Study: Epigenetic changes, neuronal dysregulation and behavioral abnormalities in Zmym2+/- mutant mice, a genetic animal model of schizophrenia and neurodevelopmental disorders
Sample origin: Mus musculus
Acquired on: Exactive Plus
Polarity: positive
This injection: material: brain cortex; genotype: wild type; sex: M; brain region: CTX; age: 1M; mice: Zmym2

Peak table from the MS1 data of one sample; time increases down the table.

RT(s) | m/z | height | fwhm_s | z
452 | 479.410 | 1.4e5 | 9 | -
452 | 455.374 | 1.3e5 | 8 | -
452 | 512.468 | 1.3e5 | 15 | -
452 | 441.359 | 1.2e5 | 8 | -
452 | 280.103 | 1.1e5 | 7 | -
452 | 723.055 | 8.6e4 | 10 | -
452 | 537.489 | 8.5e4 | 8 | -
452 | 556.423 | 8.4e4 | 9 | -
452 | 395.316 | 8.1e4 | 9 | -
452 | 600.485 | 7.5e4 | 8 | -
453 | 556.495 | 2.3e5 | 9 | -
453 | 570.511 | 2.1e5 | 11 | -
453 | 397.332 | 1.4e5 | 14 | -
453 | 427.343 | 1.2e5 | 7 | -
453 | 710.595 | 1.1e5 | 13 | -
453 | 680.584 | 9.8e4 | 13 | -
453 | 613.525 | 9.7e4 | 9 | -
453 | 299.259 | 8.7e4 | 12 | -
453 | 430.354 | 8.4e4 | 10 | -
453 | 581.480 | 8.3e4 | 9 | -
453 | 553.448 | 8.1e4 | 9 | -
453 | 683.568 | 7.8e4 | 6 | -
453 | 616.480 | 7.7e4 | 7 | -
453 | 428.892 | 7.6e4 | 4 | -
453 | 549.489 | 7.5e4 | 9 | -
453 | 430.390 | 2.8e5 | 9 | -
453 | 455.411 | 2.0e5 | 7 | -
453 | 598.506 | 2.0e5 | 10 | -
453 | 500.432 | 1.7e5 | 8 | -
453 | 416.374 | 1.6e5 | 9 | -
453 | 473.441 | 1.5e5 | 6 | -
453 | 556.460 | 1.4e5 | 10 | -
453 | 469.390 | 1.4e5 | 9 | -
453 | 696.579 | 1.3e5 | 11 | 1
453 | 500.396 | 1.0e5 | 10 | -
453 | 444.370 | 9.7e4 | 11 | -
453 | 540.500 | 8.8e4 | 22 | -
453 | 579.500 | 8.5e4 | 11 | -
453 | 510.462 | 8.1e4 | 9 | -
453 | 491.447 | 8.0e4 | 9 | -
453 | 325.274 | 8.0e4 | 7 | -
453 | 623.527 | 7.9e4 | 8 | -
453 | 341.129 | 7.7e4 | 12 | -
453 | 726.589 | 7.6e4 | 8 | -
453 | 384.335 | 7.2e4 | 7 | -
453 | 391.358 | 7.2e4 | 10 | -
453 | 413.364 | 5.2e5 | 7 | 1
453 | 505.291 | 3.1e5 | 3 | 1
453 | 567.500 | 2.4e5 | 9 | -
453 | 640.553 | 1.9e5 | 11 | -
453 | 523.474 | 1.7e5 | 8 | -
453 | 584.526 | 1.5e5 | 12 | 1
453 | 640.517 | 1.3e5 | 11 | -
453 | 343.285 | 1.1e5 | 8 | -
453 | 612.485 | 9.7e4 | 12 | -
453 | 234.951 | 9.7e4 | 50 | -
453 | 627.540 | 8.9e4 | 10 | -
453 | 423.384 | 8.8e4 | 10 | -
453 | 738.590 | 7.3e4 | 10 | -
453 | 405.374 | 7.3e4 | 11 | -
453 | 612.522 | 1.8e5 | 10 | -
453 | 581.516 | 1.2e5 | 9 | -
454 | 470.385 | 1.0e5 | 25 | -
454 | 624.558 | 9.2e4 | 23 | -
454 | 431.393 | 8.5e4 | 10 | -
454 | 652.553 | 9.1e4 | 16 | -
454 | 738.626 | 8.5e4 | 12 | -
454 | 582.510 | 1.3e5 | 21 | 1
454 | 724.610 | 1.0e5 | 13 | 1
454 | 568.459 | 9.5e4 | 17 | -
454 | 526.413 | 7.5e4 | 13 | -
454 | 669.588 | 7.3e4 | 10 | -
455 | 383.332 | 2.2e5 | 7 | -
455 | 288.923 | 9.9e4 | 47 | -
455 | 330.301 | 8.7e4 | 18 | -
455 | 568.531 | 8.1e4 | 8 | -
455 | 666.569 | 8.1e4 | 15 | -
455 | 598.542 | 7.2e4 | 13 | -
456 | 553.392 | 5.3e5 | 7 | 1
456 | 642.212 | 1.3e5 | 4 | 1
456 | 658.240 | 8.8e4 | 4 | -
456 | 918.488 | 1.5e5 | 5 | 2
456 | 562.452 | 1.2e5 | 6 | -
456 | 442.405 | 8.8e4 | 3 | -
456 | 575.467 | 8.6e4 | 13 | -
456 | 530.443 | 7.9e4 | 8 | -
457 | 516.428 | 4.7e5 | 4 | 1
457 | 657.237 | 2.6e5 | 4 | -
457 | 526.484 | 1.1e5 | 16 | -
457 | 302.938 | 1.1e5 | 46 | -
457 | 243.942 | 7.2e4 | 47 | -
457 | 940.469 | 9.6e4 | 5 | 2
457 | 521.383 | 1.1e5 | 6 | -
458 | 547.404 | 1.3e5 | 4 | -
458 | 453.431 | 9.7e4 | 12 | -
458 | 585.360 | 7.8e4 | 4 | -
458 | 486.453 | 2.8e5 | 6 | -
458 | 444.406 | 2.3e5 | 14 | -
458 | 578.447 | 2.3e5 | 4 | 1
458 | 446.422 | 1.8e5 | 3 | 1
